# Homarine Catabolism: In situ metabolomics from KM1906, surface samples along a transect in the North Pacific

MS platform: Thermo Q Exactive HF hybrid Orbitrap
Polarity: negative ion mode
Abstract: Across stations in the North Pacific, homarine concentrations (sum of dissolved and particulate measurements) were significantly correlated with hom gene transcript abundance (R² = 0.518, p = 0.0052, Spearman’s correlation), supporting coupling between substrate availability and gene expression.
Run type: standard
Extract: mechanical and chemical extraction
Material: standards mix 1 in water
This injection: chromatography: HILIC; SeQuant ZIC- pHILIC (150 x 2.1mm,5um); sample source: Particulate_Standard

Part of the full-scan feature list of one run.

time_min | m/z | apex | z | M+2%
12.65 | 186.078 | 1.0e5 | - | -
12.65 | 138.066 | 9.4e4 | - | -
12.65 | 380.862 | 8.4e4 | - | -
12.65 | 212.236 | 7.3e4 | - | -
12.65 | 204.913 | 7.2e4 | - | -
12.65 | 254.907 | 6.1e4 | - | -
12.65 | 140.977 | 5.5e4 | - | -
12.65 | 185.154 | 5.2e4 | - | -
12.67 | 228.931 | 3.1e5 | - | -
12.67 | 61.017 | 1.9e5 | - | -
12.67 | 211.911 | 1.0e5 | - | -
12.67 | 474.843 | 5.6e4 | - | -
12.69 | 188.939 | 2.7e5 | - | -
12.69 | 176.928 | 8.9e4 | - | -
12.69 | 195.939 | 6.7e4 | - | -
12.69 | 391.908 | 6.1e4 | - | -
12.69 | 116.933 | 5.8e4 | - | -
12.70 | 156.954 | 1.7e5 | - | -
12.70 | 300.904 | 1.5e5 | - | -
12.70 | 294.904 | 1.2e5 | - | -
12.70 | 74.023 | 7.3e4 | - | -
12.70 | 335.902 | 7.3e4 | - | -
12.70 | 128.034 | 6.4e4 | - | -
12.72 | 199.007 | 7.3e4 | - | -
12.72 | 112.998 | 4.6e4 | - | -
12.75 | 322.886 | 1.2e5 | - | -
12.75 | 436.858 | 1.1e5 | - | -
12.75 | 398.873 | 8.4e4 | - | -
12.75 | 135.970 | 6.7e4 | - | -
12.75 | 93.016 | 5.6e4 | - | -
12.76 | 242.176 | 7.1e4 | - | -
12.78 | 89.023 | 2.5e5 | - | -
12.78 | 135.035 | 6.7e4 | - | -
12.78 | 206.163 | 6.2e4 | - | -
12.80 | 135.017 | 2.0e5 | - | -
12.80 | 151.039 | 6.5e4 | - | -
12.80 | 154.995 | 5.1e4 | - | -
12.81 | 72.992 | 1.3e5 | - | -
12.81 | 227.044 | 1.0e5 | - | -
12.81 | 235.991 | 9.1e4 | - | -
12.83 | 82.029 | 1.8e5 | - | -
12.84 | 109.040 | 3.6e5 | - | -
12.86 | 384.957 | 1.7e5 | - | -
12.86 | 314.965 | 1.2e5 | - | -
12.86 | 140.977 | 6.5e4 | - | -
12.88 | 337.000 | 9.3e4 | - | -
12.88 | 61.036 | 7.2e4 | - | -
12.89 | 114.935 | 1.0e5 | - | -
12.91 | 101.060 | 2.5e5 | - | -
12.91 | 157.011 | 1.1e5 | - | -
12.91 | 124.002 | 5.1e4 | - | -
12.92 | 414.875 | 9.3e4 | - | -
12.92 | 93.008 | 6.6e4 | - | -
12.92 | 156.951 | 6.5e4 | - | -
12.92 | 116.933 | 6.3e4 | - | -
12.92 | 61.037 | 4.9e4 | - | -
12.94 | 168.990 | 2.7e5 | - | -
12.94 | 324.945 | 1.5e5 | - | -
12.94 | 196.928 | 7.2e4 | - | -
12.96 | 78.958 | 3.7e5 | - | -
12.96 | 264.979 | 7.4e4 | - | -
12.96 | 283.630 | 5.2e4 | - | -
12.97 | 420.933 | 6.6e4 | - | -
12.97 | 158.016 | 5.7e4 | - | -
12.97 | 281.004 | 4.5e4 | - | -
12.99 | 190.972 | 1.4e5 | - | -
12.99 | 342.956 | 1.2e5 | - | -
12.99 | 212.954 | 1.2e5 | - | -
12.99 | 174.946 | 1.0e5 | - | -
12.99 | 212.134 | 8.7e4 | - | -
12.99 | 195.939 | 6.2e4 | - | -
12.99 | 63.961 | 5.1e4 | - | -
13.00 | 246.968 | 9.4e4 | - | -
13.00 | 256.914 | 5.9e4 | - | -
13.00 | 402.922 | 5.4e4 | - | -
13.00 | 139.937 | 5.3e4 | - | -
13.02 | 61.017 | 1.1e5 | - | -
13.02 | 325.184 | 1.0e5 | - | -
13.02 | 114.935 | 8.0e4 | - | -
13.02 | 227.046 | 6.8e4 | - | -
13.02 | 391.908 | 6.4e4 | - | -
13.02 | 123.977 | 4.9e4 | - | -
13.04 | 210.931 | 8.1e4 | - | -
13.04 | 228.069 | 7.8e4 | - | -
13.04 | 103.039 | 6.2e4 | - | -
13.05 | 135.970 | 6.4e4 | - | -
13.07 | 212.132 | 1.2e5 | - | -
13.07 | 350.860 | 6.3e4 | - | -
13.08 | 65.013 | 2.5e5 | - | -
13.08 | 163.061 | 2.1e5 | - | -
13.08 | 107.024 | 1.5e5 | - | -
13.08 | 118.040 | 1.4e5 | - | -
13.08 | 110.035 | 1.3e5 | - | -
13.08 | 124.050 | 1.2e5 | - | -
13.08 | 149.046 | 1.0e5 | - | -
13.08 | 146.024 | 7.9e4 | - | -
13.08 | 137.035 | 6.4e4 | - | -
13.08 | 151.039 | 6.2e4 | - | -
13.11 | 157.051 | 1.6e5 | - | -
13.11 | 131.035 | 1.6e5 | - | -
13.11 | 102.055 | 6.8e4 | - | -
13.11 | 165.040 | 6.2e4 | - | -
13.11 | 173.081 | 5.3e4 | - | -
13.13 | 133.051 | 1.4e5 | - | -
13.13 | 150.066 | 1.3e5 | - | -
13.13 | 186.078 | 1.1e5 | - | -
13.13 | 187.097 | 7.8e4 | - | -
13.13 | 144.056 | 6.7e4 | - | -
13.13 | 173.961 | 6.4e4 | - | -
13.13 | 280.903 | 6.3e4 | - | -
13.13 | 257.925 | 5.3e4 | - | -
13.14 | 90.009 | 7.0e4 | - | -
13.18 | 212.018 | 1.1e5 | - | -
13.18 | 185.154 | 6.6e4 | - | -
13.19 | 96.984 | 2.3e5 | - | -
13.19 | 61.017 | 2.0e5 | - | -
13.19 | 128.034 | 7.8e4 | - | -
13.19 | 212.236 | 6.5e4 | - | -
13.19 | 100.039 | 5.7e4 | - | -
13.19 | 227.201 | 5.4e4 | - | -
13.22 | 65.997 | 5.0e4 | - | -
13.24 | 322.886 | 6.3e4 | - | -
13.24 | 254.907 | 5.9e4 | - | -
13.24 | 123.904 | 5.6e4 | - | -
13.26 | 211.277 | 1.2e5 | - | -
13.26 | 129.018 | 5.0e4 | - | -
13.27 | 154.965 | 4.9e4 | - | -
13.27 | 196.902 | 4.8e4 | - | -
13.30 | 313.931 | 3.4e5 | - | -
13.30 | 143.070 | 7.9e4 | - | -
13.30 | 99.044 | 6.4e4 | - | -
13.30 | 123.973 | 5.5e4 | - | -
13.30 | 165.040 | 4.4e4 | - | -
13.32 | 380.862 | 8.0e4 | - | -
13.33 | 184.967 | 5.0e4 | - | -
13.35 | 311.097 | 2.9e5 | - | -
13.35 | 204.913 | 6.1e4 | - | -
13.35 | 242.176 | 5.5e4 | - | -
13.36 | 141.000 | 2.3e5 | - | -
13.36 | 271.105 | 1.2e5 | - | -
13.36 | 333.079 | 1.1e5 | - | -
13.36 | 286.912 | 9.8e4 | - | -
13.36 | 274.881 | 5.6e4 | - | -
13.36 | 236.952 | 5.0e4 | - | -
13.36 | 112.984 | 4.4e4 | - | -
13.38 | 199.007 | 8.1e4 | - | -
13.38 | 114.935 | 7.6e4 | - | -
13.38 | 185.154 | 4.3e4 | - | -
13.39 | 91.029 | 3.6e5 | - | -
13.39 | 68.013 | 2.6e5 | - | -
13.39 | 65.013 | 2.4e5 | - | -
13.39 | 86.023 | 2.0e5 | - | -
13.39 | 81.045 | 1.3e5 | - | -
13.39 | 227.042 | 9.6e4 | - | -
13.39 | 100.039 | 6.3e4 | - | -
13.39 | 280.903 | 5.9e4 | - | -
13.41 | 92.024 | 2.8e5 | - | -
13.41 | 136.050 | 2.6e5 | - | -
13.41 | 66.008 | 2.2e5 | - | -
13.41 | 134.035 | 2.1e5 | - | -
13.41 | 82.029 | 2.0e5 | - | -
13.41 | 163.062 | 2.0e5 | - | -
13.41 | 110.035 | 1.9e5 | - | -
13.41 | 121.051 | 1.8e5 | - | -
13.41 | 82.040 | 1.7e5 | - | -
13.41 | 122.035 | 1.7e5 | - | -
13.41 | 150.066 | 1.6e5 | - | -
13.41 | 95.024 | 1.6e5 | - | -
13.41 | 65.997 | 1.6e5 | - | -
13.41 | 107.043 | 1.5e5 | - | -
13.41 | 111.055 | 1.4e5 | - | -
13.41 | 124.050 | 1.3e5 | - | -
13.41 | 138.066 | 1.2e5 | - | -
13.41 | 121.040 | 1.1e5 | - | -
13.41 | 99.019 | 9.7e4 | - | -
13.41 | 177.077 | 8.8e4 | - | -
13.41 | 212.235 | 7.6e4 | - | -
13.41 | 146.071 | 7.5e4 | - | -
13.41 | 134.071 | 7.3e4 | - | -
13.41 | 212.240 | 6.5e4 | - | -
13.41 | 108.056 | 5.9e4 | - | -
13.43 | 212.016 | 8.3e4 | - | -
13.43 | 206.163 | 6.5e4 | - | -
13.43 | 322.886 | 5.0e4 | - | -
13.44 | 107.933 | 6.6e4 | - | -
13.44 | 117.054 | 5.2e4 | - | -
13.44 | 99.044 | 4.5e4 | - | -
13.46 | 133.051 | 1.8e5 | - | -
13.46 | 114.935 | 9.5e4 | - | -
13.46 | 173.045 | 6.4e4 | - | -
13.46 | 339.904 | 4.5e4 | - | -
13.47 | 148.051 | 2.6e5 | - | -
13.47 | 131.035 | 2.5e5 | - | -
13.47 | 105.045 | 2.1e5 | - | -
13.47 | 118.040 | 2.1e5 | - | -
13.47 | 120.056 | 2.1e5 | - | -
13.47 | 171.067 | 2.0e5 | - | -
13.47 | 130.040 | 1.8e5 | - | -
13.47 | 159.067 | 1.7e5 | - | -
13.47 | 189.077 | 1.6e5 | - | -
13.47 | 186.078 | 1.5e5 | - | -
13.47 | 157.051 | 1.5e5 | - | -
13.47 | 162.066 | 1.4e5 | - | -
13.47 | 175.061 | 1.2e5 | - | -
13.47 | 144.055 | 1.2e5 | - | -
13.47 | 187.062 | 8.8e4 | - | -
13.47 | 144.974 | 8.7e4 | - | -
13.47 | 125.034 | 7.9e4 | - | -
13.47 | 191.056 | 7.6e4 | - | -
13.47 | 314.930 | 6.9e4 | - | -
13.47 | 90.009 | 6.7e4 | - | -
13.47 | 137.035 | 6.6e4 | - | -
13.47 | 156.951 | 6.5e4 | - | -
13.49 | 122.966 | 2.1e5 | - | -
13.49 | 420.855 | 7.6e4 | - | -
13.49 | 391.908 | 6.2e4 | - | -
13.49 | 227.057 | 6.1e4 | - | -
13.50 | 114.935 | 1.1e5 | - | -
13.50 | 61.027 | 4.3e4 | - | -
13.52 | 138.969 | 1.4e5 | - | -
13.52 | 414.876 | 1.1e5 | - | -
13.52 | 474.842 | 7.1e4 | - | -
13.52 | 210.931 | 6.8e4 | - | -
13.52 | 163.024 | 5.9e4 | - | -
13.53 | 160.961 | 6.6e4 | - | -
13.53 | 143.070 | 4.5e4 | - | -
13.55 | 298.913 | 1.7e5 | - | -
13.55 | 146.024 | 7.3e4 | - | -
13.57 | 294.888 | 1.0e5 | - | -
13.58 | 166.956 | 1.2e5 | - | -
13.58 | 473.282 | 9.0e4 | - | -
13.58 | 227.038 | 8.9e4 | - | -
13.58 | 414.977 | 8.6e4 | - | -
13.58 | 212.954 | 7.7e4 | - | -
13.60 | 203.055 | 1.6e5 | - | -
13.60 | 61.017 | 1.5e5 | - | -
13.60 | 211.911 | 1.4e5 | - | -
13.60 | 380.862 | 8.3e4 | - | -
13.60 | 227.201 | 7.1e4 | - | -
13.60 | 432.987 | 6.3e4 | - | -
13.60 | 128.034 | 4.5e4 | - | -
13.61 | 61.017 | 2.1e5 | - | -
13.61 | 320.895 | 1.3e5 | - | -
13.61 | 396.865 | 8.8e4 | - | -
13.61 | 212.235 | 7.3e4 | - | -
13.61 | 350.860 | 7.1e4 | - | -
13.61 | 116.933 | 5.6e4 | - | -
13.63 | 242.176 | 6.6e4 | - | -
13.63 | 201.989 | 6.5e4 | - | -
13.63 | 157.086 | 5.4e4 | - | -
13.64 | 206.163 | 6.3e4 | - | -
13.64 | 158.016 | 5.8e4 | - | -
13.66 | 337.000 | 8.9e4 | - | -
13.69 | 121.051 | 2.0e5 | - | -
13.69 | 130.040 | 1.7e5 | - | -
13.69 | 105.045 | 1.7e5 | - | -
13.69 | 212.132 | 1.4e5 | - | -
13.69 | 90.009 | 1.2e5 | - | -
13.69 | 93.008 | 9.8e4 | - | -
13.69 | 227.039 | 9.4e4 | - | -
13.69 | 103.039 | 6.6e4 | - | -
13.69 | 297.917 | 5.0e4 | - | -
13.71 | 458.839 | 1.1e5 | - | -
13.71 | 114.935 | 9.4e4 | - | -
13.71 | 398.873 | 9.3e4 | - | -
13.72 | 141.000 | 2.7e5 | - | -
13.72 | 138.066 | 7.4e4 | - | -
13.72 | 257.925 | 7.4e4 | - | -
13.72 | 61.036 | 7.0e4 | - | -
13.72 | 173.045 | 5.7e4 | - | -
13.74 | 123.901 | 1.3e5 | - | -
13.74 | 242.067 | 6.8e4 | - | -
13.74 | 338.895 | 5.3e4 | - | -
13.75 | 150.066 | 1.4e5 | - | -
13.75 | 107.024 | 1.2e5 | - | -
13.75 | 65.997 | 8.5e4 | - | -
13.75 | 99.019 | 6.5e4 | - | -
13.75 | 74.024 | 5.4e4 | - | -
13.77 | 212.018 | 1.3e5 | - | -
13.77 | 228.949 | 9.0e4 | - | -
13.77 | 103.002 | 5.3e4 | - | -
13.77 | 123.967 | 5.1e4 | - | -
13.78 | 133.051 | 1.2e5 | - | -
13.78 | 276.932 | 1.1e5 | - | -
13.78 | 311.169 | 8.7e4 | - | -
13.78 | 283.630 | 6.9e4 | - | -
13.78 | 93.019 | 5.3e4 | - | -
13.80 | 102.055 | 5.7e4 | - | -
13.81 | 206.967 | 1.7e5 | - | -
13.81 | 149.008 | 9.3e4 | - | -
13.81 | 135.035 | 8.5e4 | - | -
13.81 | 187.061 | 7.9e4 | - | -
13.81 | 129.018 | 5.8e4 | - | -
13.83 | 68.024 | 5.9e4 | - | -
13.86 | 145.051 | 3.2e5 | - | -
13.86 | 163.062 | 1.6e5 | - | -
13.86 | 66.008 | 1.5e5 | - | -
13.86 | 418.907 | 1.1e5 | - | -
13.86 | 147.067 | 1.0e5 | - | -
13.86 | 110.035 | 9.2e4 | - | -
13.86 | 108.019 | 9.0e4 | - | -
13.86 | 74.024 | 7.8e4 | - | -
13.86 | 137.035 | 7.2e4 | - | -
13.86 | 100.039 | 5.9e4 | - | -
13.86 | 107.933 | 5.7e4 | - | -
13.86 | 157.086 | 5.4e4 | - | -
13.88 | 91.029 | 3.4e5 | - | -
13.88 | 120.056 | 2.2e5 | - | -
13.88 | 118.040 | 2.1e5 | - | -
13.88 | 131.035 | 2.0e5 | - | -
13.88 | 123.055 | 1.3e5 | - | -
13.88 | 162.066 | 9.7e4 | - | -
13.88 | 121.040 | 7.2e4 | - | -
13.88 | 112.998 | 6.8e4 | - | -
13.88 | 198.078 | 6.4e4 | - | -
13.88 | 146.024 | 5.7e4 | - | -
13.89 | 95.024 | 1.2e5 | - | -
13.89 | 114.935 | 1.2e5 | - | -
13.89 | 342.927 | 5.5e4 | - | -
13.91 | 227.037 | 1.2e5 | - | -
13.91 | 111.055 | 1.1e5 | - | -
13.92 | 263.953 | 1.1e5 | - | -
13.92 | 146.071 | 6.3e4 | - | -
13.92 | 158.016 | 6.2e4 | - | -
13.92 | 304.935 | 5.9e4 | - | -
13.92 | 347.920 | 5.6e4 | - | -
13.92 | 72.008 | 5.2e4 | - | -
13.94 | 105.018 | 8.9e4 | - | -
13.94 | 325.184 | 7.5e4 | - | -
13.94 | 258.894 | 6.5e4 | - | -
13.95 | 264.950 | 8.3e4 | - | -
13.95 | 150.962 | 8.0e4 | - | -
13.98 | 96.056 | 7.0e4 | - | -
13.98 | 117.928 | 5.8e4 | - | -
14.00 | 365.930 | 1.9e5 | - | -
14.00 | 200.965 | 1.1e5 | - | -
14.00 | 157.011 | 1.1e5 | - | -
14.00 | 90.991 | 1.0e5 | - | -
14.02 | 289.949 | 2.4e5 | - | -
14.02 | 238.891 | 2.0e5 | - | -
14.02 | 274.897 | 1.1e5 | - | -
14.02 | 269.943 | 1.1e5 | - | -
14.02 | 224.906 | 1.0e5 | - | -
14.02 | 110.969 | 9.7e4 | - | -
14.02 | 94.992 | 7.5e4 | - | -
14.02 | 445.904 | 6.1e4 | - | -
14.03 | 209.975 | 1.8e5 | - | -
14.03 | 290.946 | 1.7e5 | - | -
14.03 | 211.912 | 7.4e4 | - | -
14.03 | 212.236 | 6.7e4 | - | -
14.03 | 336.871 | 5.7e4 | - | -
14.05 | 115.075 | 3.6e5 | - | -
14.05 | 61.001 | 2.6e5 | - | -
14.05 | 212.016 | 1.4e5 | - | -
14.05 | 114.935 | 9.8e4 | - | -
14.05 | 426.879 | 9.0e4 | - | -
14.05 | 212.134 | 8.6e4 | - | -
14.05 | 227.057 | 7.5e4 | - | -
14.05 | 63.961 | 5.0e4 | - | -
14.06 | 270.939 | 3.4e5 | - | -
14.06 | 336.859 | 1.8e5 | - | -
14.06 | 444.904 | 1.7e5 | - | -
14.06 | 272.922 | 1.2e5 | - | -
14.06 | 129.055 | 1.0e5 | - | -
14.06 | 349.902 | 9.1e4 | - | -
14.06 | 138.986 | 6.6e4 | - | -
14.06 | 157.086 | 6.0e4 | - | -
14.06 | 144.974 | 5.0e4 | - | -
14.06 | 103.002 | 4.7e4 | - | -
14.08 | 89.990 | 2.5e5 | - | -
14.08 | 158.934 | 2.0e5 | - | -
14.08 | 122.035 | 1.6e5 | - | -
14.08 | 154.965 | 1.3e5 | - | -
14.08 | 211.278 | 1.2e5 | - | -
14.08 | 282.953 | 1.2e5 | - | -
14.08 | 358.841 | 1.1e5 | - | -
14.08 | 392.924 | 8.2e4 | - | -
14.08 | 132.994 | 7.5e4 | - | -
14.08 | 470.900 | 6.5e4 | - | -
14.09 | 260.873 | 2.2e5 | - | -
14.09 | 348.916 | 2.1e5 | - | -
14.09 | 374.899 | 9.2e4 | - | -
14.09 | 254.911 | 8.5e4 | - | -
14.09 | 290.955 | 7.6e4 | - | -
14.09 | 125.034 | 6.2e4 | - | -
14.11 | 98.963 | 1.6e5 | - | -
14.11 | 253.914 | 9.0e4 | - | -
14.11 | 99.044 | 5.5e4 | - | -
14.12 | 97.958 | 2.1e5 | - | -
14.12 | 330.892 | 1.6e5 | - | -
14.12 | 258.894 | 8.5e4 | - | -
14.14 | 218.905 | 8.6e4 | - | -
14.14 | 97.040 | 8.1e4 | - | -
14.14 | 151.039 | 7.2e4 | - | -
14.16 | 236.912 | 1.6e5 | - | -
14.16 | 452.876 | 1.1e5 | - | -
14.16 | 79.956 | 1.1e5 | - | -
14.16 | 146.024 | 7.7e4 | - | -
14.16 | 356.888 | 7.3e4 | - | -
14.17 | 174.937 | 3.7e5 | - | -
